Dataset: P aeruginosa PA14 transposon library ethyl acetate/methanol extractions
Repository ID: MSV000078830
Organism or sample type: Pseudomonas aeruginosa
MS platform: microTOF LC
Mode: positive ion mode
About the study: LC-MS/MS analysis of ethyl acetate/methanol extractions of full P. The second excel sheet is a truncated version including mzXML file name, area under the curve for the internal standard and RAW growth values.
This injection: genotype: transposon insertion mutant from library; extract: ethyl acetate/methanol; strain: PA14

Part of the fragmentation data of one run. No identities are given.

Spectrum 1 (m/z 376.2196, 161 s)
mz: 70.0670, 71.0706, 86.0998, 114.0957, 116.0718, 120.0832, 121.0898, 122.0667, 126.0493, 141.1084, 147.1146, 183.1508, 200.0953, 202.0896, 213.1313, 217.1297, 229.1549, 230.1544, 243.1433, 249.1736, 253.1638, 255.1657, 263.1371, 290.1543, 294.1199, 298.1235, 324.2378, 367.7164
int: 1567, 826, 1025, 826, 997, 3503, 1595, 940, 798, 684, 769, 1111, 1282, 712, 1111, 1025, 10000, 1196, 741, 1054, 1054, 854, 1909, 798, 940, 912, 741, 1140

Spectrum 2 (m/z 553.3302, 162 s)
mz: 98.0566, 171.1016, 173.1373, 183.1496, 200.1098, 211.1382, 217.1313, 228.1339, 229.1534, 230.1644, 231.1010, 255.1409, 272.1477, 277.0699, 306.1284, 325.1802, 326.2086, 326.3301, 327.2100, 357.6655, 359.1497, 362.1596, 364.2066, 372.0684, 405.2121, 439.1918, 455.2163, 488.2997
int: 739, 739, 717, 1870, 1218, 1108, 2500, 782, 7632, 1305, 782, 761, 696, 696, 739, 804, 10000, 761, 5693, 870, 717, 782, 696, 696, 739, 1565, 848, 739

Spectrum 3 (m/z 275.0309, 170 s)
mz: 86.0937, 100.0228, 112.0246, 123.0229, 140.9720, 141.9650, 145.0497, 153.0250, 155.9903, 159.0744, 174.0440, 174.9112, 175.0659, 184.0773, 190.0273, 195.0776, 197.0858, 198.9604, 199.1493, 213.0472, 220.0348, 228.1064, 233.1204, 233.9971, 242.0508, 256.1334, 258.1469, 275.0313
int: 660, 602, 466, 544, 1068, 796, 505, 388, 854, 544, 971, 679, 912, 388, 621, 388, 446, 505, 446, 427, 602, 505, 660, 699, 1088, 835, 1611, 10000

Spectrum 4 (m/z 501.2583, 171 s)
mz: 120.0799, 133.0607, 136.0773, 155.0823, 183.0883, 183.1516, 184.0779, 188.1414, 204.1383, 213.0872, 217.1337, 229.0990, 230.1123, 231.1143, 233.1271, 252.1329, 253.1329, 261.1269, 269.1609, 273.1190, 290.1481, 301.1883, 329.1861, 337.2248, 338.2189, 399.2028, 408.1926, 476.2464
int: 1582, 1044, 1582, 2737, 1598, 2484, 1804, 807, 1852, 2247, 1345, 4431, 10000, 1044, 2532, 2532, 839, 1709, 1329, 854, 902, 1534, 1092, 2089, 1298, 1503, 2405, 823

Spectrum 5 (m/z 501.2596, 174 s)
mz: 70.0656, 120.0807, 136.0763, 155.0816, 183.1510, 213.0859, 214.0888, 217.1349, 224.1381, 230.1150, 231.1158, 233.1322, 240.1697, 245.1296, 252.1331, 261.1225, 262.1252, 269.1600, 301.1884, 302.1492, 337.2242, 338.2270, 365.2213, 387.2041, 390.1795, 399.2007, 408.1902, 484.2813
int: 1517, 981, 748, 3281, 2477, 2209, 769, 1538, 755, 10000, 1024, 2273, 1115, 1715, 1863, 1454, 734, 699, 677, 692, 3318, 1016, 939, 903, 882, 798, 1087, 1242

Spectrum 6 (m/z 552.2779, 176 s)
mz: 150.0747, 154.0755, 166.0568, 183.1493, 187.1039, 195.0732, 207.1063, 217.0828, 229.1532, 230.1616, 244.1731, 263.1172, 296.1372, 297.1443, 315.0976, 324.1343, 329.1336, 338.2270, 342.1407, 364.1919, 421.2886, 436.1222, 438.2061, 439.1953, 440.2018, 482.2051, 516.0643, 552.2764
int: 969, 705, 815, 2335, 595, 793, 573, 573, 3789, 727, 1057, 617, 1982, 595, 705, 1035, 617, 661, 2930, 617, 617, 793, 969, 5068, 2489, 815, 991, 10000

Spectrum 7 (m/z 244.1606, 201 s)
mz: 128.0533, 130.0591, 158.0565, 158.9180, 159.0726, 160.0763, 172.0747, 174.0605, 177.0417, 184.0751, 185.0772, 186.0650, 188.0726, 197.0855, 198.0980, 200.0676, 201.1509, 209.0651, 212.1082, 213.0934, 226.0889
int: 3239, 2666, 2666, 1238, 9524, 3522, 10000, 2189, 2571, 3429, 4762, 2286, 3712, 2666, 2856, 2189, 2381, 3429, 3809, 1999, 2189

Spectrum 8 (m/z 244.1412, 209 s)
mz: 104.0533, 110.0674, 116.0512, 122.0526, 130.0668, 134.9458, 144.0462, 144.9810, 145.0528, 146.0599, 158.0599, 159.0697, 160.0734, 162.0550, 172.0759, 173.0925, 175.0660, 176.0683, 183.0634, 184.0707, 186.0595, 187.1043, 196.0764, 198.0987, 200.1043, 210.0993, 212.1070, 217.1140
int: 804, 1119, 1224, 839, 2308, 804, 1573, 944, 979, 1084, 2273, 10000, 2167, 4616, 7273, 1677, 3111, 1188, 1014, 1188, 769, 979, 909, 804, 839, 804, 3985, 1259

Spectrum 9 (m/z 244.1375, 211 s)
mz: 84.0832, 105.0309, 130.0696, 131.0865, 141.0932, 144.0461, 145.0500, 146.0626, 156.0840, 158.0627, 159.0668, 160.0723, 162.0494, 172.0822, 173.0839, 174.0797, 175.0633, 176.0740, 183.0658, 184.0791, 185.0820, 186.0633, 196.0853, 198.0933, 200.0683, 210.0932, 212.1077, 242.1546
int: 1568, 3514, 1838, 1838, 1405, 1784, 1513, 4920, 1838, 9026, 10000, 1513, 2649, 6271, 1730, 1838, 2108, 6163, 3514, 3296, 1513, 1244, 1297, 3245, 1675, 1460, 1891, 1730

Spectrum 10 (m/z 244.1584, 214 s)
mz: 104.0532, 119.0364, 120.0748, 129.0655, 146.0635, 155.0662, 156.0839, 159.0689, 160.1070, 167.0771, 168.0837, 170.0562, 172.0772, 173.0869, 174.0605, 175.0670, 183.0632, 184.0773, 185.0837, 186.0620, 187.0657, 188.0938, 196.0762, 197.0825, 198.0806, 200.1042, 212.1031, 226.1087
int: 1353, 1294, 1235, 2351, 2294, 1882, 1882, 10000, 1294, 1176, 2294, 1176, 4175, 1411, 1822, 2588, 2410, 6173, 3470, 5644, 2117, 2647, 1587, 1587, 2176, 1999, 3174, 1411

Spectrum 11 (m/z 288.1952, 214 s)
mz: 143.0990, 145.0545, 146.0650, 158.0557, 159.0687, 160.0761, 171.0635, 172.0684, 174.0526, 175.0622, 184.0697, 186.0798, 188.0644, 189.0798, 190.0772, 198.0936, 199.0956, 210.0905, 213.1126, 214.0867, 217.1044, 223.1758, 268.1655, 269.1694, 270.1924, 271.1915, 286.1779, 288.1938
int: 601, 562, 562, 581, 3218, 2637, 485, 543, 1008, 2480, 1279, 640, 1976, 485, 504, 523, 678, 659, 659, 581, 601, 678, 1047, 523, 2286, 833, 1764, 10000

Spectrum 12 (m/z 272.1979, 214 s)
mz: 116.9869, 121.0687, 156.0839, 158.0613, 159.0670, 172.0761, 173.0832, 175.0679, 184.0756, 185.0858, 186.0914, 188.0779, 198.0896, 233.8999, 270.1854, 270.3210, 272.2017
int: 574, 742, 861, 574, 3445, 3301, 479, 526, 3994, 1077, 1172, 550, 3828, 789, 5239, 933, 10000

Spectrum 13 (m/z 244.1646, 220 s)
mz: 128.0462, 146.0623, 153.0643, 158.0693, 159.0693, 160.0733, 161.0715, 172.0753, 173.0806, 174.0561, 174.9026, 174.9785, 175.0620, 176.0675, 183.0715, 184.0755, 185.0819, 186.0863, 188.0728, 198.1038, 213.0750, 242.1503, 244.1682
int: 316, 1509, 274, 384, 6953, 1083, 425, 3044, 837, 837, 261, 398, 3252, 370, 357, 2455, 1111, 604, 302, 370, 343, 1207, 10000

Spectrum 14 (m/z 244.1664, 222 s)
mz: 84.0830, 116.0510, 120.0467, 130.0592, 145.0525, 146.0632, 147.0680, 158.0617, 159.0685, 160.0734, 161.0761, 172.0781, 173.0812, 174.0551, 175.0639, 182.1930, 183.9689, 184.0777, 185.0086, 185.0811, 186.0878, 189.0883, 194.8996, 198.0947, 200.0679, 203.0996, 242.1530, 244.1693
int: 264, 264, 188, 213, 384, 555, 401, 461, 6392, 1416, 529, 1561, 1083, 307, 1741, 205, 188, 1433, 290, 956, 580, 213, 230, 392, 435, 273, 1109, 10000

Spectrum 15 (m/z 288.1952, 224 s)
mz: 120.0817, 123.1110, 146.0608, 147.0758, 156.0758, 159.0701, 160.0706, 162.0532, 172.0770, 173.0784, 175.0643, 183.0718, 184.0757, 185.0867, 186.0588, 188.0666, 189.0763, 198.0927, 199.0865, 202.0988, 212.1087, 214.1186, 240.1377, 270.1880, 271.1882, 272.1627, 286.1807, 288.1956
int: 549, 682, 568, 587, 1212, 3030, 1061, 909, 871, 739, 1364, 663, 2367, 701, 1383, 739, 739, 2084, 1080, 644, 663, 1591, 776, 3845, 701, 568, 4641, 10000

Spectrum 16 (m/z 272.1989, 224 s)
mz: 120.0468, 143.0760, 146.0572, 147.0681, 159.0684, 160.0709, 161.0843, 162.0565, 163.0731, 170.0685, 171.0967, 172.0777, 173.0868, 175.0603, 184.0766, 185.0812, 186.0877, 187.0866, 198.0899, 200.0680, 210.0898, 211.1444, 228.1355, 229.1668, 242.1502, 256.1540, 270.1856, 272.2023
int: 442, 477, 424, 336, 7012, 512, 389, 724, 442, 654, 618, 2720, 336, 1343, 4524, 2791, 901, 353, 1290, 601, 371, 618, 459, 477, 336, 495, 5850, 10000

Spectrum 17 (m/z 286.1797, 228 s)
mz: 105.0308, 109.0266, 146.0604, 159.0659, 160.0722, 162.0652, 167.0770, 172.0753, 174.0495, 175.0645, 182.0986, 183.0680, 184.0739, 185.0825, 186.0866, 187.0867, 197.0861, 198.0908, 199.1017, 200.0681, 201.0882, 202.0877, 203.0726, 213.1316, 228.1741, 270.1845, 284.1703, 286.1806
int: 789, 661, 640, 2920, 895, 768, 533, 2004, 746, 3540, 512, 1215, 1365, 682, 1919, 704, 725, 3005, 981, 555, 512, 704, 682, 555, 682, 4478, 704, 10000

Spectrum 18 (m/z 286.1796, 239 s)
mz: 106.9667, 130.0653, 133.0496, 144.0410, 146.0622, 156.0807, 158.0578, 159.0682, 160.0789, 162.0547, 170.0564, 172.0759, 173.0852, 174.0612, 175.0633, 176.0697, 183.0629, 184.0763, 185.0860, 186.0557, 188.0701, 198.0925, 199.0968, 212.1078, 241.1342, 268.1706, 270.1922, 286.1816
int: 813, 967, 813, 1055, 1560, 1077, 3164, 9517, 1890, 1714, 1252, 3010, 1890, 1274, 3735, 2637, 1384, 5010, 1230, 2043, 1274, 5298, 2461, 1780, 769, 1165, 1077, 10000

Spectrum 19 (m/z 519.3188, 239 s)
mz: 198.0898, 244.1642, 245.1683, 258.1473, 259.1478, 260.1656, 261.1651, 272.2004, 384.0529
int: 209, 314, 369, 1506, 394, 10000, 1562, 240, 203

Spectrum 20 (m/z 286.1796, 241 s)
mz: 117.0556, 120.0431, 129.0681, 145.0497, 156.0861, 158.0628, 159.0657, 160.0772, 162.0552, 166.0813, 172.0751, 173.0812, 174.0546, 175.0605, 177.0730, 183.0639, 184.0750, 185.0804, 186.0900, 188.0712, 198.0914, 199.0934, 200.0737, 202.0834, 214.1091, 270.1912, 284.1961, 286.1791
int: 530, 546, 578, 1075, 754, 1284, 7495, 1589, 2856, 530, 1686, 1461, 1060, 2424, 883, 1043, 3611, 1365, 6001, 1749, 6113, 818, 899, 562, 626, 787, 1220, 10000

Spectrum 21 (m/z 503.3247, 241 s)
mz: 153.1353, 242.1598, 243.0633, 244.0680, 244.1695, 245.0964, 245.1742, 258.1571, 260.1650, 261.1740, 275.1310, 314.2155, 328.1166, 331.2066, 408.2167, 411.1454
int: 434, 454, 723, 579, 10000, 537, 2458, 517, 3430, 372, 434, 558, 475, 392, 558, 454

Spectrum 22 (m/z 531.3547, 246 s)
mz: 185.0867, 210.1730, 229.1475, 255.0839, 256.1642, 260.1625, 261.1676, 270.1848, 271.1894, 272.2044, 273.2088, 274.1757, 275.1774, 293.1257, 528.3202
int: 669, 515, 497, 532, 360, 6880, 1115, 10000, 1647, 5264, 1904, 1166, 309, 566, 515

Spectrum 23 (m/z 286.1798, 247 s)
mz: 145.0501, 147.0692, 156.0840, 158.0599, 159.0693, 160.0688, 162.0560, 170.0567, 172.0769, 174.0550, 175.0648, 176.0712, 183.0680, 184.0771, 185.0827, 186.0872, 188.0710, 198.0890, 199.0935, 200.0991, 202.0848, 212.1045, 214.1253, 216.1008, 226.1253, 270.1890, 284.1964, 286.1800
int: 625, 657, 507, 1616, 6079, 701, 1638, 614, 2004, 829, 3901, 1046, 1078, 3223, 1035, 1088, 1368, 5098, 733, 819, 808, 603, 614, 528, 787, 646, 539, 10000

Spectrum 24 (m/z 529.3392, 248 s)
mz: 146.0652, 154.0600, 160.0830, 164.0345, 171.1137, 185.0870, 187.0658, 199.1048, 211.1354, 234.1927, 260.1673, 260.8686, 261.1808, 270.1834, 271.1929, 272.2037, 273.2082, 289.1998, 318.1151, 333.1476, 336.2729, 357.1780, 358.1963, 381.2646, 472.8183, 527.3306
int: 864, 681, 681, 497, 786, 550, 681, 707, 576, 576, 4661, 524, 681, 10000, 4346, 5708, 2146, 524, 497, 550, 837, 786, 707, 1256, 681, 837

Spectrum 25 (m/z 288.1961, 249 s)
mz: 115.0576, 130.0655, 144.0444, 146.0593, 156.0770, 158.0587, 159.0690, 160.0750, 162.0550, 172.0752, 174.0561, 175.0620, 176.0686, 177.0714, 183.0686, 184.0744, 185.0826, 186.0891, 188.0709, 189.0798, 198.0900, 199.0962, 200.0710, 202.0855, 212.1021, 240.1391, 286.1800, 288.1963
int: 282, 321, 349, 289, 275, 681, 3276, 1183, 980, 1208, 346, 2649, 592, 257, 314, 1821, 759, 1234, 617, 684, 1840, 289, 378, 353, 239, 556, 2695, 10000

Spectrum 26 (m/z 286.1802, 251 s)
mz: 130.0670, 146.0593, 158.0581, 159.0684, 160.0742, 162.0563, 172.0723, 173.0824, 174.0516, 175.0654, 176.0674, 183.0695, 184.0762, 185.0797, 186.0841, 188.0726, 196.0719, 198.0889, 199.0991, 202.0835, 203.0909, 212.1125, 226.1219, 240.1384, 268.1716, 270.1892, 284.2120, 286.1812
int: 683, 429, 709, 6724, 1040, 1171, 1099, 306, 507, 2881, 630, 1099, 4038, 1151, 969, 1788, 351, 3381, 748, 351, 319, 306, 442, 689, 741, 332, 325, 10000

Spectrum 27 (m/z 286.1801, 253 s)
mz: 105.0376, 146.0607, 156.0823, 158.0577, 159.0679, 160.0735, 162.0555, 172.0770, 173.0815, 174.0545, 175.0632, 176.0702, 183.0700, 184.0773, 185.0864, 186.0869, 187.0663, 188.0708, 198.0923, 199.0974, 200.1030, 201.0854, 202.0920, 212.1086, 240.1406, 268.1632, 284.2005, 286.1837
int: 331, 713, 502, 1055, 4683, 656, 1677, 1842, 542, 936, 2328, 565, 582, 3269, 1323, 1506, 394, 747, 3137, 1169, 382, 342, 547, 679, 999, 388, 411, 10000

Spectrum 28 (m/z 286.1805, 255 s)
mz: 130.0645, 146.0620, 156.0798, 158.0590, 159.0681, 160.0777, 162.0574, 168.0773, 172.0755, 173.0847, 174.0572, 175.0648, 176.0692, 183.0684, 184.0771, 185.0818, 186.0709, 188.0725, 198.0925, 199.0986, 200.0844, 212.1040, 214.1183, 216.1033, 226.1275, 240.1357, 284.2028, 286.1807
int: 392, 783, 463, 1710, 5557, 501, 2783, 392, 3071, 458, 1323, 2917, 750, 707, 3855, 1705, 482, 1046, 4470, 468, 439, 840, 606, 463, 382, 511, 774, 10000

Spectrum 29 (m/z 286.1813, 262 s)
mz: 130.0652, 145.0529, 146.0577, 156.0826, 158.0587, 159.0685, 160.0736, 162.0546, 171.0651, 172.0767, 174.0551, 175.0621, 176.0681, 183.0690, 184.0750, 185.0824, 186.0729, 188.0698, 196.0757, 198.0904, 199.0932, 200.0715, 212.1080, 214.1161, 226.1207, 240.1360, 284.2045, 286.1805
int: 298, 290, 839, 505, 1791, 6963, 905, 1586, 641, 2532, 434, 2302, 678, 927, 5342, 837, 337, 788, 442, 5737, 1349, 1022, 817, 285, 363, 624, 812, 10000

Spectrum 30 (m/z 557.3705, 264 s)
mz: 184.0728, 199.1127, 200.1123, 202.1190, 226.1461, 245.1141, 259.1302, 268.1757, 270.1824, 271.1902, 272.2019, 273.1989, 284.2015, 285.2055, 286.1791, 287.1861, 288.0828, 288.1951, 289.1986, 296.2083, 298.2185, 358.1581, 437.1937, 518.7593
int: 585, 301, 316, 348, 380, 396, 332, 522, 10000, 2737, 9873, 1298, 380, 380, 9463, 1914, 316, 4922, 791, 396, 538, 348, 459, 348

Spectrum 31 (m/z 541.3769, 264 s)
mz: 159.0676, 185.0858, 270.1844, 271.1909, 272.2010, 273.1989, 274.1822, 284.1959, 286.1773, 328.3351, 371.1757
int: 283, 621, 10000, 2505, 7051, 676, 476, 304, 600, 200, 221

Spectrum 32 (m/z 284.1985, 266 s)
mz: 130.0649, 144.0458, 146.0596, 156.0801, 158.0599, 159.0674, 160.0739, 162.0555, 171.0667, 172.0792, 174.0526, 175.0625, 176.0702, 180.0826, 183.0695, 184.0753, 185.0851, 186.0575, 188.0678, 198.0914, 199.0928, 200.0723, 202.0845, 212.1040, 226.1245, 240.1368, 268.1716, 284.2009
int: 719, 597, 1746, 975, 2983, 4910, 1110, 2979, 629, 1663, 1226, 3594, 1464, 629, 1669, 5728, 1656, 3074, 1201, 10000, 1566, 867, 674, 815, 1161, 494, 1226, 2979

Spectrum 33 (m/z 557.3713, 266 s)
mz: 160.0700, 162.0521, 171.0716, 185.0811, 201.2054, 208.0436, 238.1551, 240.1900, 259.1516, 260.1684, 269.1795, 270.1844, 271.1831, 272.2009, 273.2109, 274.1880, 284.1901, 286.1790, 287.1887, 288.1937, 289.1965, 290.2080, 298.2201, 300.2066, 338.1800, 364.3134, 409.8411, 410.2671
int: 319, 258, 267, 508, 250, 224, 336, 284, 233, 215, 233, 10000, 1129, 8027, 741, 655, 379, 3308, 603, 4341, 870, 336, 422, 207, 233, 276, 250, 353

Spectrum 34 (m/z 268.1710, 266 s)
mz: 158.0608, 159.0681, 168.0815, 172.0758, 173.0808, 184.0758, 185.0834, 186.0908, 198.0901, 199.0945
int: 239, 3350, 1584, 1917, 367, 10000, 4478, 807, 920, 264

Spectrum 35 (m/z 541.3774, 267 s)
mz: 159.0681, 185.0896, 223.1755, 270.1853, 271.1913, 272.2003, 273.2014, 274.1831, 286.1794, 404.9138, 512.6236, 518.1658
int: 235, 372, 208, 10000, 1710, 8081, 891, 213, 240, 224, 229, 246

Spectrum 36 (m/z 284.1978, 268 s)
mz: 116.0503, 129.0706, 130.0638, 146.0622, 156.0772, 158.0601, 159.0681, 160.0784, 162.0564, 172.0761, 173.0776, 174.0535, 175.0622, 176.0719, 182.0985, 183.0687, 184.0756, 185.0832, 186.0577, 188.0722, 196.0733, 198.0914, 199.0966, 201.0799, 202.0857, 212.1085, 226.1202, 240.1380
int: 698, 674, 894, 1718, 1082, 2251, 7773, 1569, 3066, 3254, 1074, 753, 4856, 1521, 667, 3042, 9199, 1498, 4988, 2815, 965, 10000, 847, 643, 1098, 2815, 1451, 1537

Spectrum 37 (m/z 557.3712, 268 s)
mz: 172.0820, 174.0653, 175.0631, 185.0868, 198.0895, 235.8829, 270.1849, 271.1885, 272.1992, 273.2050, 274.2123, 284.2011, 286.1821, 287.1813, 288.1953, 289.2019, 290.1975, 290.2735, 292.7984, 298.2153, 300.1959, 347.1000, 368.9884, 395.0981, 403.0565, 479.1310, 520.2433
int: 345, 295, 281, 266, 209, 295, 10000, 1395, 5278, 511, 201, 223, 2360, 388, 5015, 676, 245, 266, 345, 352, 209, 223, 388, 216, 245, 201, 288

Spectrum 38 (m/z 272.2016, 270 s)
mz: 130.0662, 158.0608, 159.0684, 160.0705, 161.0720, 168.0807, 172.0755, 173.0790, 174.0851, 175.0618, 184.0757, 185.0824, 186.0874, 187.0927, 188.0728, 198.0905, 199.0986, 270.1859, 272.2013
int: 122, 151, 3237, 425, 80, 311, 1697, 507, 88, 600, 2382, 1005, 385, 114, 140, 285, 89, 3938, 10000

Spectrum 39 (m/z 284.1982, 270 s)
mz: 146.0605, 156.0777, 158.0592, 159.0677, 160.0733, 162.0547, 171.0656, 172.0758, 173.0815, 174.0543, 175.0645, 176.0702, 183.0665, 184.0745, 185.0825, 186.0565, 188.0705, 196.0764, 198.0912, 199.0948, 200.0752, 202.0859, 210.0911, 212.1069, 226.1204, 240.1388, 254.1563, 284.1985
int: 2168, 707, 3945, 7417, 2272, 3430, 663, 3669, 767, 1919, 3010, 973, 1962, 9175, 3054, 4309, 1305, 592, 10000, 2375, 636, 1228, 707, 1919, 1636, 1609, 603, 1500

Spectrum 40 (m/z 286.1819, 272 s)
mz: 130.0658, 146.0601, 147.0664, 156.0793, 158.0602, 159.0682, 160.0720, 162.0542, 172.0765, 173.0819, 174.0555, 175.0635, 176.0691, 183.0686, 184.0760, 185.0790, 186.0811, 188.0700, 198.0916, 199.0961, 200.1027, 202.0856, 212.1071, 226.1234, 240.1386, 268.1688, 284.2002, 286.1815
int: 365, 604, 385, 424, 1530, 7549, 660, 2046, 1909, 436, 737, 2957, 740, 1130, 4041, 1008, 1434, 923, 4666, 1119, 479, 320, 782, 541, 732, 330, 379, 10000

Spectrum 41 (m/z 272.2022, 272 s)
mz: 147.0679, 158.0612, 159.0683, 160.0724, 168.0802, 169.0849, 172.0757, 173.0811, 175.0638, 184.0761, 185.0829, 186.0886, 187.0945, 188.0720, 198.0910, 270.1870, 272.2022
int: 153, 139, 3303, 403, 392, 91, 1934, 517, 419, 2656, 1530, 618, 94, 95, 264, 4336, 10000

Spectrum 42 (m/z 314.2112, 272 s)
mz: 118.0676, 146.0524, 147.0781, 159.0709, 160.0727, 161.0472, 162.0645, 172.0772, 173.0755, 174.0563, 175.0621, 176.0595, 182.0897, 184.0753, 185.0829, 186.0887, 187.0864, 188.0745, 189.0707, 200.0678, 202.0901, 216.1003, 224.1192, 267.0607, 296.1971, 311.2285, 312.1963, 314.2085
int: 652, 1533, 473, 3687, 995, 685, 473, 2397, 750, 392, 2153, 490, 440, 2871, 1191, 506, 571, 1990, 408, 522, 636, 408, 490, 473, 815, 473, 522, 10000

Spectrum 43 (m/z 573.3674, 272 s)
mz: 172.0734, 188.0641, 198.0923, 242.1103, 272.1892, 274.1804, 284.1990, 286.1809, 287.1832, 288.1960, 289.2005, 299.2193, 300.1962, 371.1624, 378.7242
int: 259, 213, 213, 252, 471, 226, 1003, 10000, 743, 7290, 1334, 252, 339, 359, 352

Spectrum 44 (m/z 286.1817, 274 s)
mz: 130.0629, 144.0446, 146.0609, 147.0661, 156.0763, 158.0617, 159.0693, 160.0753, 162.0563, 171.0691, 172.0762, 173.0830, 174.0562, 175.0632, 176.0683, 183.0685, 184.0756, 185.0806, 188.0706, 198.0913, 199.0966, 202.0873, 212.1060, 226.1228, 240.1362, 270.1853, 284.1984, 286.1824
int: 435, 486, 641, 581, 495, 1636, 7715, 903, 2333, 377, 3088, 563, 523, 4480, 834, 1575, 4548, 1582, 1072, 5112, 1163, 501, 1234, 583, 740, 610, 2351, 10000

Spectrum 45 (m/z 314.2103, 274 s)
mz: 146.0615, 158.0585, 159.0696, 160.0743, 162.0556, 164.0587, 172.0776, 174.0498, 175.0637, 176.0701, 183.0698, 184.0755, 185.0806, 188.0661, 196.0738, 197.0769, 198.0873, 200.0228, 200.1143, 210.0897, 216.1098, 226.1181, 238.1594, 245.1648, 296.2041, 296.3427, 312.1964, 314.2091
int: 836, 2472, 2881, 613, 3271, 669, 2007, 1041, 3328, 818, 669, 3103, 1190, 1208, 1263, 688, 1263, 613, 613, 781, 800, 595, 651, 688, 892, 613, 1245, 10000

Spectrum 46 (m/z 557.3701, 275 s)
mz: 172.0769, 184.0734, 198.0925, 270.1868, 271.1882, 272.2010, 273.1986, 274.2076, 284.1996, 285.2084, 286.1800, 287.1776, 288.1958, 289.1946
int: 257, 212, 281, 10000, 1801, 7231, 582, 449, 1909, 572, 4385, 681, 3982, 533

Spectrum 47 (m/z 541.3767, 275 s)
mz: 270.1862, 271.1883, 272.2016, 273.2054
int: 10000, 2008, 7231, 760

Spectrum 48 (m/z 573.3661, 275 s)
mz: 159.0681, 162.0565, 174.0524, 199.0864, 226.1277, 271.1800, 272.1982, 284.1960, 285.1988, 286.1780, 287.1897, 288.1956, 289.1992, 298.2130, 299.2144, 300.1998, 306.1823, 312.2190, 507.1257, 542.6950, 571.3509
int: 760, 431, 493, 431, 822, 431, 2629, 1560, 965, 10000, 2793, 5625, 3223, 965, 1417, 1581, 513, 637, 616, 534, 862

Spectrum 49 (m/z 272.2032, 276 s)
mz: 130.0660, 158.0607, 159.0690, 160.0721, 168.0814, 172.0769, 173.0825, 184.0768, 185.0833, 186.0892, 198.0921, 270.1866, 272.2034
int: 116, 139, 5503, 707, 443, 2321, 476, 2988, 1593, 613, 238, 4529, 10000

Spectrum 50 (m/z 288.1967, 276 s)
mz: 130.0666, 144.0437, 146.0602, 147.0660, 158.0605, 159.0686, 160.0723, 162.0555, 172.0758, 173.0813, 174.0564, 175.0625, 176.0683, 183.0685, 184.0759, 185.0827, 186.0790, 188.0707, 189.0790, 198.0910, 199.0925, 200.1009, 202.0852, 212.1087, 240.1376, 270.1875, 286.1808, 288.1972
int: 186, 179, 233, 349, 688, 3562, 399, 1120, 1034, 300, 342, 2703, 429, 396, 1469, 311, 419, 598, 204, 1680, 201, 370, 215, 235, 271, 185, 3069, 10000

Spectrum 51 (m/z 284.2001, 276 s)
mz: 145.0503, 146.0606, 156.0796, 158.0603, 159.0674, 160.0735, 162.0540, 171.0732, 172.0771, 173.0816, 174.0584, 175.0632, 176.0722, 183.0700, 184.0755, 185.0819, 186.0575, 188.0726, 196.0756, 198.0920, 199.0982, 200.0695, 202.0884, 212.1071, 226.1225, 240.1349, 268.1660, 284.2031
int: 810, 1338, 630, 2444, 5044, 1148, 908, 482, 2177, 648, 495, 3130, 667, 1597, 7144, 2203, 3999, 1273, 477, 10000, 977, 963, 829, 1759, 991, 1926, 643, 2296
